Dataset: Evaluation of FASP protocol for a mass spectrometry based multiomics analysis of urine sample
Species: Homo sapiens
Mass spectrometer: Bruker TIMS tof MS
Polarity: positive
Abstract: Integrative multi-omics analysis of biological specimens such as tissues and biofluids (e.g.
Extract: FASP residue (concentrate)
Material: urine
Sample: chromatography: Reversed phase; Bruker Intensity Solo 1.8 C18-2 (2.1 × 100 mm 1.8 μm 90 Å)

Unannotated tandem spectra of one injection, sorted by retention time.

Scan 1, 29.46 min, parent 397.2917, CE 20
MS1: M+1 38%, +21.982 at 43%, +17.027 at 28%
mz=43.0536 int=56
mz=45.0329 int=100
mz=58.0742 int=49
mz=172.8580 int=41
mz=268.1072 int=54
mz=271.1528 int=38
mz=297.7944 int=38
mz=351.1426 int=34

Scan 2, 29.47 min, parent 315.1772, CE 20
mz=91.0540 int=100
mz=123.8958 int=71
mz=145.0359 int=12
mz=173.9583 int=42

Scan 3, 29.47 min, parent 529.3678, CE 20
mz=45.0325 int=100
mz=363.8580 int=12
mz=372.2139 int=35
mz=403.2290 int=51
mz=451.8077 int=50
mz=471.7021 int=12

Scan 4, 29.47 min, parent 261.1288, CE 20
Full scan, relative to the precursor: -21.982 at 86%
mz=55.0552 int=75
mz=55.9346 int=100
mz=70.8994 int=13
mz=71.9260 int=63
mz=141.9579 int=72

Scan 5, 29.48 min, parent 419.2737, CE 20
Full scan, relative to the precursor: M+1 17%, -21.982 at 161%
mz=48.8566 int=20
mz=58.7492 int=20
mz=67.8804 int=20
mz=98.2955 int=20
mz=110.5448 int=20
mz=116.6316 int=20
mz=151.3322 int=20
mz=312.2990 int=100
mz=419.2756 int=82

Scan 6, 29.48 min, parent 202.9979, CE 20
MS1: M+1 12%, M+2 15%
mz=41.0398 int=65
mz=43.0536 int=100
mz=69.6739 int=16
mz=73.8043 int=16
mz=166.8460 int=16

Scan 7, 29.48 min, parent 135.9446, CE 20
mz=50.5799 int=18
mz=56.9416 int=100
mz=123.4083 int=18

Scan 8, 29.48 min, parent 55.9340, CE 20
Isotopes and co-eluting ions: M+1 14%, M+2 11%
mz=55.9346 int=100

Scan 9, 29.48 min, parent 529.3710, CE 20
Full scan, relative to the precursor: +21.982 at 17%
mz=177.1154 int=47
mz=227.1235 int=100
mz=253.9416 int=17
mz=260.9154 int=47
mz=322.8751 int=17
mz=332.1762 int=17
mz=449.8801 int=28

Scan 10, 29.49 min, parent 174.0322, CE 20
mz=115.0535 int=100

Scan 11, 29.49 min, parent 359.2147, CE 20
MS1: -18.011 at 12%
mz=58.0790 int=26
mz=150.9139 int=56
mz=166.9347 int=100
mz=240.9945 int=94
mz=275.2440 int=26
mz=349.7036 int=26

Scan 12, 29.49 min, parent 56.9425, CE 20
mz=55.9335 int=100
mz=56.9416 int=53
mz=235.1618 int=18
mz=284.0964 int=18
mz=325.6714 int=18
mz=340.6631 int=18
mz=418.4278 int=18
mz=419.9983 int=18
mz=536.5738 int=18
mz=592.2303 int=18

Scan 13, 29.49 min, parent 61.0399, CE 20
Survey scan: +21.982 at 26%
mz=45.4637 int=100

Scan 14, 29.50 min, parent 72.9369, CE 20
mz=55.9346 int=85
mz=56.4000 int=29
mz=72.9373 int=100

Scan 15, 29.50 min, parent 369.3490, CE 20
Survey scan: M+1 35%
mz=45.0325 int=97
mz=57.0709 int=47
mz=60.0477 int=44
mz=121.0673 int=47
mz=133.1017 int=51
mz=161.1323 int=74
mz=215.1740 int=56
mz=227.1242 int=100
mz=245.8768 int=40
mz=279.2008 int=58

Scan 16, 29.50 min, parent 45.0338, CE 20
mz=40.7495 int=100

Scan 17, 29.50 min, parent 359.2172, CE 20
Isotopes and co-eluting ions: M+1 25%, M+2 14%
mz=114.9791 int=18
mz=182.0784 int=100
mz=224.1490 int=18
mz=359.2135 int=67

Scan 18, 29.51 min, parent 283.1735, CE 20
mz=40.9615 int=45
mz=43.0547 int=100
mz=45.0327 int=73
mz=53.0027 int=55
mz=56.0568 int=63
mz=57.0700 int=61
mz=58.0728 int=38
mz=81.0690 int=48
mz=93.0703 int=54
mz=135.1167 int=45

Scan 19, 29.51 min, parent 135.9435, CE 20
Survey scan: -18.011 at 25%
mz=50.1426 int=27
mz=51.0819 int=27
mz=55.9337 int=100
mz=87.6992 int=27

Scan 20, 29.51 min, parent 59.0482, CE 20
mz=54.1611 int=100

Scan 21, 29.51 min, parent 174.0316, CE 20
mz=57.9257 int=64
mz=67.2783 int=64
mz=72.9340 int=100
mz=124.3600 int=64

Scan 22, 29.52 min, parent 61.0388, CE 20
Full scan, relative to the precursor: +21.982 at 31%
mz=43.9837 int=100

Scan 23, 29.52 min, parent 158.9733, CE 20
mz=56.9419 int=100
mz=60.0525 int=73
mz=127.4959 int=11

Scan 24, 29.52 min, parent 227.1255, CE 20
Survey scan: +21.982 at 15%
mz=87.9024 int=18
mz=131.0015 int=100
mz=149.9548 int=18
mz=160.0148 int=18
mz=223.2463 int=18

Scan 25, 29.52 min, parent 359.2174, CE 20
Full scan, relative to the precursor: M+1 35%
mz=213.0490 int=18
mz=261.0182 int=18
mz=264.0691 int=18
mz=286.2833 int=100

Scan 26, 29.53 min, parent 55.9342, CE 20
mz=55.9343 int=100

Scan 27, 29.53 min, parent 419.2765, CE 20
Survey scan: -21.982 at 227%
mz=46.9616 int=9
mz=79.0035 int=9
mz=158.9210 int=30
mz=227.9108 int=9
mz=235.8832 int=39
mz=359.7742 int=9
mz=419.2772 int=100

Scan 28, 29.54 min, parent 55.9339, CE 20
mz=48.5320 int=100
mz=48.7852 int=100
mz=49.3787 int=100
mz=54.4228 int=100

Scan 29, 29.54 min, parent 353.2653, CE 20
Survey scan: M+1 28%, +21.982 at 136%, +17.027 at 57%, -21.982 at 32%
mz=57.0691 int=100
mz=186.9286 int=6
mz=194.9633 int=17
mz=228.8752 int=6
mz=257.0518 int=6
mz=294.9506 int=32
mz=295.9076 int=20
mz=301.1322 int=6

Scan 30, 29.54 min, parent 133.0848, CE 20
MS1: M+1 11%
mz=44.4415 int=100
mz=52.2659 int=100
mz=58.4148 int=100
mz=122.4603 int=100

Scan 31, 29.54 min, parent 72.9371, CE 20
mz=42.6022 int=7
mz=50.2128 int=7
mz=55.9339 int=100

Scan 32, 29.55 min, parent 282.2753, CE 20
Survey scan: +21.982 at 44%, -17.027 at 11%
mz=44.9564 int=10
mz=45.0337 int=100
mz=45.0460 int=43
mz=55.0553 int=49
mz=59.0479 int=13
mz=69.0716 int=41
mz=134.1008 int=50
mz=164.1286 int=10
mz=202.9240 int=54

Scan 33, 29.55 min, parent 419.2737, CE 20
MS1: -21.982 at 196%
mz=79.8889 int=15
mz=97.0980 int=100
mz=232.2737 int=15
mz=355.0488 int=60
mz=378.8070 int=15
mz=391.2601 int=15
mz=398.1547 int=15
mz=419.2691 int=48

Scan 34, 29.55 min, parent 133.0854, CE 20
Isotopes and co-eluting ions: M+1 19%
mz=46.8109 int=100
mz=83.7212 int=100
mz=97.3411 int=100

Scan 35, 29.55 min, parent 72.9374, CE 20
mz=45.0356 int=100
mz=51.9165 int=17
mz=55.9348 int=59

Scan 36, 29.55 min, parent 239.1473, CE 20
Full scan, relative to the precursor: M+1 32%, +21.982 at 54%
mz=40.0271 int=40
mz=43.0547 int=34
mz=45.0325 int=100
mz=46.0358 int=63
mz=50.9797 int=7
mz=72.9359 int=62
mz=120.9516 int=36

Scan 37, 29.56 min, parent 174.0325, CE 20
mz=71.9514 int=100
mz=152.1182 int=24
mz=160.0604 int=92
mz=160.7470 int=57

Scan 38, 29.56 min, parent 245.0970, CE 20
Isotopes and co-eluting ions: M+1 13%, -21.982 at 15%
mz=42.0327 int=43
mz=56.6877 int=25
mz=58.0658 int=100
mz=60.7465 int=13
mz=122.6830 int=13
mz=135.4900 int=13
mz=144.7219 int=13

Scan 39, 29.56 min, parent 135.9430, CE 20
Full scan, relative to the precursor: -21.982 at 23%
mz=70.2076 int=20
mz=71.9287 int=70
mz=72.9359 int=100
mz=126.2601 int=20

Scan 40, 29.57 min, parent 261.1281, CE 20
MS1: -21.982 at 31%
mz=43.0546 int=100
mz=70.9587 int=82
mz=92.7294 int=20
mz=107.7762 int=20
mz=142.3737 int=20
mz=144.0511 int=91
mz=155.4668 int=20
mz=193.2582 int=20
mz=196.6421 int=20

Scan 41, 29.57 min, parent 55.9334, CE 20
mz=55.9342 int=100

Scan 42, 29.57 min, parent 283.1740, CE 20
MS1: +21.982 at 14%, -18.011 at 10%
mz=45.0328 int=100
mz=54.9565 int=47
mz=55.0554 int=97
mz=57.0709 int=90
mz=69.0939 int=60
mz=116.9624 int=55
mz=120.9531 int=34
mz=167.1405 int=74
mz=247.2386 int=39
mz=283.1773 int=58

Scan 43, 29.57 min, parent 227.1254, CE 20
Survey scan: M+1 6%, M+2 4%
mz=45.0326 int=100
mz=47.4952 int=20
mz=47.8772 int=20
mz=50.1460 int=20
mz=54.0414 int=22
mz=119.8687 int=20
mz=120.7928 int=20

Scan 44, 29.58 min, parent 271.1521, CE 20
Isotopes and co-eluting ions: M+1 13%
mz=47.9513 int=47
mz=96.9538 int=12
mz=111.1471 int=12
mz=120.9535 int=87
mz=138.9603 int=100
mz=167.8605 int=51
mz=223.2040 int=12

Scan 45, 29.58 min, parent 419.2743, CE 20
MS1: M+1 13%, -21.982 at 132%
mz=100.0863 int=24
mz=142.4487 int=24
mz=181.5843 int=24
mz=233.0714 int=100
mz=293.5626 int=24
mz=419.2776 int=95

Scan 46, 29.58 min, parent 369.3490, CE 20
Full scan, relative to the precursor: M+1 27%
mz=55.0531 int=100
mz=89.0588 int=88
mz=173.1305 int=48
mz=287.2723 int=18

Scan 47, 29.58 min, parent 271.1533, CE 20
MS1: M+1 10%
mz=66.9307 int=19
mz=67.0539 int=100
mz=120.9514 int=57
mz=161.9131 int=100
mz=164.9813 int=79
mz=185.9692 int=19
mz=189.8083 int=19
mz=217.0090 int=57
mz=268.1148 int=19

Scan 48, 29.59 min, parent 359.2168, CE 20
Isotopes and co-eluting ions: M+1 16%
mz=45.0335 int=72
mz=168.9542 int=80
mz=180.9072 int=20
mz=209.9971 int=100
mz=234.9004 int=57
mz=269.9340 int=65
mz=283.8239 int=78
mz=298.0631 int=43

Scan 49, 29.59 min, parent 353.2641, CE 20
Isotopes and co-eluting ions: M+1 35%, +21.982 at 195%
mz=45.0342 int=100
mz=61.0406 int=51
mz=120.9539 int=30
mz=135.0549 int=12
mz=158.9346 int=30
mz=166.0916 int=14
mz=173.0335 int=12
mz=239.1478 int=61
mz=256.8049 int=12
mz=309.8878 int=44

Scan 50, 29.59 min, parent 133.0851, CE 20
mz=45.0343 int=100
mz=47.6686 int=23

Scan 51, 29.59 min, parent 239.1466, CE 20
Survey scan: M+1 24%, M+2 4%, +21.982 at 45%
mz=45.0333 int=100
mz=45.0447 int=46
mz=73.0288 int=32
mz=107.9525 int=22
mz=118.9843 int=34
mz=163.8710 int=7

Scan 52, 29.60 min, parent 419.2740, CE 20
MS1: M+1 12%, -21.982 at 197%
mz=47.1827 int=11
mz=55.4503 int=11
mz=78.8583 int=11
mz=229.3629 int=11
mz=307.8266 int=65
mz=411.6716 int=11
mz=419.2740 int=100

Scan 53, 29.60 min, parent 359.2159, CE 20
mz=85.8865 int=100
mz=179.2200 int=100
mz=235.2245 int=100
mz=318.0974 int=100
mz=324.7701 int=100

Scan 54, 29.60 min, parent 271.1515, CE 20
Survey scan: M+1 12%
mz=71.0850 int=100
mz=88.0557 int=22
mz=120.9544 int=24
mz=131.0664 int=22
mz=254.2442 int=100

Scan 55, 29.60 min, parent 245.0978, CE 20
mz=55.0576 int=100
mz=57.0700 int=15
mz=69.0984 int=20
mz=90.0523 int=38
mz=179.2031 int=11
mz=201.8578 int=11
mz=231.9480 int=43

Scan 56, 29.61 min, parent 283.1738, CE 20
mz=43.8858 int=8
mz=45.0333 int=74
mz=55.0541 int=100
mz=56.9677 int=30
mz=74.9878 int=8
mz=92.3877 int=8
mz=115.0988 int=8
mz=175.0551 int=27
mz=181.9317 int=36
mz=223.0795 int=34

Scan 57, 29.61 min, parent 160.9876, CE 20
mz=86.1926 int=100
mz=157.7365 int=100

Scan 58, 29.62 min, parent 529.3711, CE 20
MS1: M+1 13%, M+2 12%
mz=45.0333 int=100
mz=217.7918 int=11
mz=253.1402 int=70
mz=353.2693 int=39
mz=498.6687 int=11
mz=507.7651 int=11
mz=529.3719 int=36

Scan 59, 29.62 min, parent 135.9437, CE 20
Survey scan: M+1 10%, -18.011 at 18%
mz=46.3176 int=100
mz=64.0248 int=100
mz=75.3803 int=100
mz=83.0810 int=100
mz=113.1846 int=100

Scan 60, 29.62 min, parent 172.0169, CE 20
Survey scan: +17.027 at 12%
mz=49.8725 int=100
mz=69.5350 int=100
mz=73.3769 int=100

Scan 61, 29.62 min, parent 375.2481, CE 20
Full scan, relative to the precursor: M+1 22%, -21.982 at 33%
mz=78.9672 int=4
mz=89.0587 int=18
mz=109.1020 int=17
mz=194.9113 int=16
mz=375.2487 int=100

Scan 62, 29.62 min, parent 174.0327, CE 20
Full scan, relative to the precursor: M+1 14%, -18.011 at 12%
mz=68.6830 int=20
mz=88.9934 int=100
mz=105.8141 int=20
mz=106.7312 int=20
mz=107.5283 int=20
mz=145.7371 int=20
mz=153.2213 int=20
mz=158.2462 int=20

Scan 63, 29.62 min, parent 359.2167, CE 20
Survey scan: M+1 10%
mz=66.0387 int=21
mz=71.0846 int=100
mz=86.2743 int=21
mz=88.7799 int=21
mz=121.0036 int=21
mz=178.3457 int=21

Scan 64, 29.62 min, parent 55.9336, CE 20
mz=55.9336 int=100

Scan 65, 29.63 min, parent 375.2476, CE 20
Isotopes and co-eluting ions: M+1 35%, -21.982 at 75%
mz=163.7945 int=17
mz=326.2219 int=17
mz=330.8886 int=94
mz=333.1452 int=17
mz=375.2479 int=100

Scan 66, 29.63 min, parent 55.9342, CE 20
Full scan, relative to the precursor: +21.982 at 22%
mz=40.9152 int=4
mz=55.9344 int=100

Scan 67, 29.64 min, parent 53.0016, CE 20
mz=53.0047 int=100

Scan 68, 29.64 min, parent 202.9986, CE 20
mz=56.9417 int=95
mz=64.6791 int=24
mz=68.7769 int=24
mz=114.9548 int=37
mz=117.3831 int=24
mz=166.4605 int=24
mz=177.9538 int=100
mz=200.6248 int=24

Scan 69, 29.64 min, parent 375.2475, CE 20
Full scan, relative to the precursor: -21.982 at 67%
mz=42.8240 int=5
mz=44.5191 int=5
mz=122.4429 int=5
mz=123.4607 int=5
mz=191.6534 int=5
mz=247.9289 int=5
mz=320.9236 int=20
mz=375.2472 int=100

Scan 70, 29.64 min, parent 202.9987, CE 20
mz=40.9694 int=100
mz=46.6240 int=23
mz=53.9382 int=82
mz=135.6748 int=23
mz=164.1971 int=23

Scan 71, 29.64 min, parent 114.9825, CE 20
mz=51.7479 int=31
mz=55.9348 int=100
mz=64.4518 int=31
mz=67.9334 int=59

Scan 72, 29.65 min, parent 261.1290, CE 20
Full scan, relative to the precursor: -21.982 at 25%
mz=56.9409 int=15
mz=113.9852 int=37
mz=176.1403 int=7
mz=245.0794 int=37
mz=261.1279 int=100

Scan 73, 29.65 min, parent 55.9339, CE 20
mz=43.6404 int=43
mz=55.9335 int=100

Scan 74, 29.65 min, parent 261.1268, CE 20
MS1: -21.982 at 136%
mz=72.0834 int=100
mz=198.9232 int=28
mz=225.4097 int=28

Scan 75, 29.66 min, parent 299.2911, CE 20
mz=67.0532 int=97
mz=92.1129 int=15
mz=132.9012 int=61
mz=166.0750 int=61
mz=197.0036 int=100
mz=199.1227 int=15
mz=229.9514 int=53
mz=292.8091 int=15

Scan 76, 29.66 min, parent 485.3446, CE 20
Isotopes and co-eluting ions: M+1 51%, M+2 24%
mz=45.0343 int=100
mz=71.0845 int=52
mz=118.0753 int=45
mz=136.0814 int=66
mz=145.1017 int=44
mz=165.0925 int=45
mz=210.1187 int=42
mz=255.9442 int=38
mz=291.2284 int=98
mz=393.0410 int=44

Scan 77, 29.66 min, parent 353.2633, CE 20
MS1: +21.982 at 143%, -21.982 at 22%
mz=57.0688 int=100
mz=89.8462 int=15
mz=95.1914 int=15
mz=140.8102 int=15
mz=197.3149 int=15
mz=199.6998 int=15
mz=232.2354 int=15
mz=299.4517 int=15

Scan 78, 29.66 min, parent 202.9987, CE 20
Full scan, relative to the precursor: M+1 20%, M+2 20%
mz=55.3169 int=24
mz=55.9345 int=100
mz=134.6607 int=24

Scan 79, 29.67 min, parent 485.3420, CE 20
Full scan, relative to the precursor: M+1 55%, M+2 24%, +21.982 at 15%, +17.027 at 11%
mz=45.0332 int=100
mz=52.9739 int=15
mz=71.0837 int=54
mz=133.0869 int=21
mz=136.9465 int=15
mz=174.9781 int=38
mz=178.9633 int=43
mz=237.8303 int=15
mz=359.1985 int=62
mz=400.3654 int=80

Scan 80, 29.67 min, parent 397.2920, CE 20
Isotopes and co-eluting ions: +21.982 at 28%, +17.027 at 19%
mz=45.0338 int=100
mz=73.0288 int=53
mz=89.0631 int=23
mz=165.0886 int=20
mz=260.9570 int=12
mz=300.7395 int=5
mz=305.6850 int=5

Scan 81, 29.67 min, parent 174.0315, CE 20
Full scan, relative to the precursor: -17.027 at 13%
mz=51.0222 int=100
mz=58.9470 int=15
mz=81.9389 int=15
mz=147.1176 int=39

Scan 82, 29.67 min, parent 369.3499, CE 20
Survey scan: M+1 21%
mz=41.0389 int=49
mz=55.0551 int=100
mz=59.0314 int=50
mz=121.0637 int=27
mz=159.1131 int=35
mz=217.8641 int=39
mz=227.1217 int=35
mz=243.2110 int=89
mz=259.9759 int=42
mz=291.2271 int=33

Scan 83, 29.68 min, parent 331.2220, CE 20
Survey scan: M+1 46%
mz=55.9344 int=22
mz=132.9038 int=34
mz=133.9117 int=26
mz=150.9145 int=40
mz=165.9908 int=22
mz=246.9890 int=19
mz=251.8348 int=23
mz=291.8792 int=18
mz=296.0755 int=22
mz=331.2214 int=100

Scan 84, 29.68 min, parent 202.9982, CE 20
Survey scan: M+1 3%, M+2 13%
mz=54.9460 int=65
mz=69.3621 int=20
mz=101.9059 int=18
mz=122.3490 int=18
mz=128.0622 int=100

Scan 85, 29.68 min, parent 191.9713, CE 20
mz=89.9148 int=21
mz=96.8579 int=21
mz=135.0240 int=100
mz=141.9801 int=21

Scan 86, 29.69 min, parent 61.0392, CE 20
mz=40.1119 int=100

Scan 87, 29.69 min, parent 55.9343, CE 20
mz=53.9392 int=65
mz=55.9347 int=100

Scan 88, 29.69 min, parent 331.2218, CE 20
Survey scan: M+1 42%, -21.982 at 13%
mz=71.0857 int=79
mz=132.9031 int=48
mz=132.9676 int=56
mz=150.9110 int=46
mz=162.9704 int=81
mz=176.9278 int=100
mz=178.9185 int=71
mz=211.9725 int=56
mz=223.9415 int=48
mz=331.2231 int=77

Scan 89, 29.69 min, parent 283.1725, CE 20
mz=44.0139 int=31
mz=45.0335 int=100
mz=46.3925 int=5
mz=55.0541 int=50
mz=83.0852 int=24
mz=139.9907 int=5
mz=160.9746 int=36

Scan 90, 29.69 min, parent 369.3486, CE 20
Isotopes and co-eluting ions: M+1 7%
mz=45.0325 int=100
mz=53.0393 int=41
mz=183.1015 int=30
mz=186.8920 int=10
mz=259.8869 int=10
mz=266.0855 int=10
mz=276.7951 int=10
mz=369.3499 int=45

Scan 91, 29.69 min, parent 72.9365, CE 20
mz=55.9337 int=100

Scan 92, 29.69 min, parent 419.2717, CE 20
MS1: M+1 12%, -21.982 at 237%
mz=48.9094 int=23
mz=189.1593 int=23
mz=227.9583 int=23
mz=236.8521 int=100
mz=237.8781 int=82
mz=250.2433 int=23
mz=267.2633 int=82
mz=269.3361 int=23
mz=363.2107 int=23

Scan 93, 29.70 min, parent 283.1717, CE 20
mz=43.0539 int=24
mz=45.0334 int=100
mz=54.5899 int=7
mz=57.9422 int=26
mz=61.0405 int=36
mz=81.0772 int=45
mz=88.8599 int=7
mz=95.6020 int=10
mz=151.1507 int=46
mz=203.8535 int=11

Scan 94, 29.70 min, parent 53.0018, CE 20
mz=53.0016 int=100

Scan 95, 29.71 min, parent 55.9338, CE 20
mz=55.9341 int=100

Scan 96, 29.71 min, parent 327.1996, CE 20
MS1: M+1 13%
mz=45.0206 int=60
mz=45.0313 int=86
mz=45.0416 int=76
mz=181.9149 int=90
mz=191.1767 int=67
mz=194.9399 int=86
mz=204.9959 int=100
mz=206.1749 int=21
mz=232.8393 int=21
mz=283.9692 int=74

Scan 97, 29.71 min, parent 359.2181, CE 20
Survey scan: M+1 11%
mz=148.9229 int=100
mz=186.9479 int=20
mz=205.9244 int=20
mz=310.9007 int=20
mz=331.2112 int=52
mz=335.4067 int=20

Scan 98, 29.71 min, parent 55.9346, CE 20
mz=55.9335 int=100

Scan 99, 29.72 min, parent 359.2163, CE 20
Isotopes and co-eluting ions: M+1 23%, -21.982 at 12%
mz=43.5076 int=17
mz=57.0699 int=92
mz=341.3039 int=100
mz=343.5848 int=17
mz=359.2165 int=52

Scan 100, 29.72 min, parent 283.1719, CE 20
mz=44.0129 int=71
mz=45.0338 int=100
mz=55.0543 int=60
mz=57.0700 int=81
mz=67.0553 int=60
mz=90.3219 int=62
mz=136.6357 int=23
mz=236.5764 int=12
mz=264.6211 int=12

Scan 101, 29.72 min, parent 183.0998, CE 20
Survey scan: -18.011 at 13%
mz=53.9461 int=16
mz=55.0178 int=100
mz=180.2989 int=16

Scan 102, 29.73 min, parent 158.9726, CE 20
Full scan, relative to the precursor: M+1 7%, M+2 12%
mz=44.5275 int=5
mz=56.9413 int=100
mz=57.2292 int=5
mz=57.9421 int=17
mz=109.8222 int=5
mz=114.9842 int=14
mz=155.6746 int=5

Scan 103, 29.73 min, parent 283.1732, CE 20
mz=43.0537 int=20
mz=45.0331 int=100
mz=57.0700 int=65
mz=83.0856 int=24
mz=85.8413 int=5
mz=139.1494 int=27
mz=163.9737 int=20
mz=174.4713 int=5
mz=198.2145 int=5
mz=225.0917 int=17

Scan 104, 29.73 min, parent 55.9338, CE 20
mz=47.5559 int=23
mz=55.9346 int=100

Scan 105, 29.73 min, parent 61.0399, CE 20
mz=48.3198 int=100

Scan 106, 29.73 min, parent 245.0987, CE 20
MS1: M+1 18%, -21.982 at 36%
mz=40.2484 int=100
mz=51.0336 int=100
mz=97.1613 int=100
mz=218.7369 int=100

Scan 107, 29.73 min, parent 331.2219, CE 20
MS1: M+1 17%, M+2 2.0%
mz=43.0529 int=69
mz=158.9454 int=48
mz=190.9502 int=27
mz=192.9614 int=60
mz=194.9702 int=34
mz=234.9568 int=84
mz=241.0019 int=37
mz=241.8901 int=35
mz=313.2716 int=76
mz=331.2211 int=100

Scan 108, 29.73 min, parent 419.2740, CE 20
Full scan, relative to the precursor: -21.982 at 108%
mz=80.9464 int=65
mz=294.7919 int=18
mz=302.8864 int=47
mz=327.1935 int=18
mz=419.2754 int=100

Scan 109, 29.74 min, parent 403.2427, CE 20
mz=112.8971 int=17
mz=113.9398 int=100
mz=170.9516 int=17
mz=181.8259 int=17

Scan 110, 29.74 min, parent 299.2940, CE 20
mz=43.0536 int=72
mz=135.0036 int=100
mz=138.9621 int=80
mz=150.9126 int=44
mz=167.9158 int=74
mz=180.9935 int=61
mz=198.8345 int=17
mz=249.1455 int=17

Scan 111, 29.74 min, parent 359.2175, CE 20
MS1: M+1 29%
mz=67.9552 int=100
mz=71.0860 int=98
mz=108.0505 int=19
mz=215.0523 int=71
mz=256.9656 int=88
mz=299.2914 int=75
mz=347.6668 int=19
mz=359.2154 int=44

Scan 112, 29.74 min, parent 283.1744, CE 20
mz=41.0388 int=21
mz=45.0327 int=100
mz=57.0709 int=25
mz=84.6181 int=4
mz=84.8756 int=4
mz=97.0657 int=26
mz=111.9905 int=4
mz=118.0994 int=4
mz=163.1497 int=25
mz=247.1252 int=4

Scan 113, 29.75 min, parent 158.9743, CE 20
mz=56.9418 int=100
mz=59.0495 int=33
mz=59.7333 int=15
mz=78.4235 int=8
mz=148.9557 int=8

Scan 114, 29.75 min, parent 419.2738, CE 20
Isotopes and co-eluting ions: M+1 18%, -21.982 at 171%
mz=52.1353 int=28
mz=83.6033 int=28
mz=160.2893 int=28
mz=336.8388 int=28
mz=419.2719 int=100

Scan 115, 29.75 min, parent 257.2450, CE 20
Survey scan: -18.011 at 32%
mz=43.0539 int=89
mz=57.0690 int=100
mz=138.9623 int=35
mz=197.0036 int=49
mz=233.2736 int=11
mz=239.1945 int=11

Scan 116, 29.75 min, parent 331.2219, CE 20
mz=57.0718 int=60
mz=71.0836 int=58
mz=85.1002 int=100
mz=102.9460 int=64
mz=134.9084 int=73
mz=138.1357 int=73
mz=150.9131 int=45
mz=175.9239 int=52
mz=178.9379 int=71
mz=331.2184 int=70

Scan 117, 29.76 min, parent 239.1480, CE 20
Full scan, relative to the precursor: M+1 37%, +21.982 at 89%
mz=45.0338 int=100
mz=78.1120 int=5
mz=81.8450 int=5
mz=117.7103 int=5
mz=203.1618 int=5

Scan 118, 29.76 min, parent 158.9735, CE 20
mz=56.9420 int=100
mz=57.5023 int=35
mz=70.9561 int=74
mz=114.9823 int=72
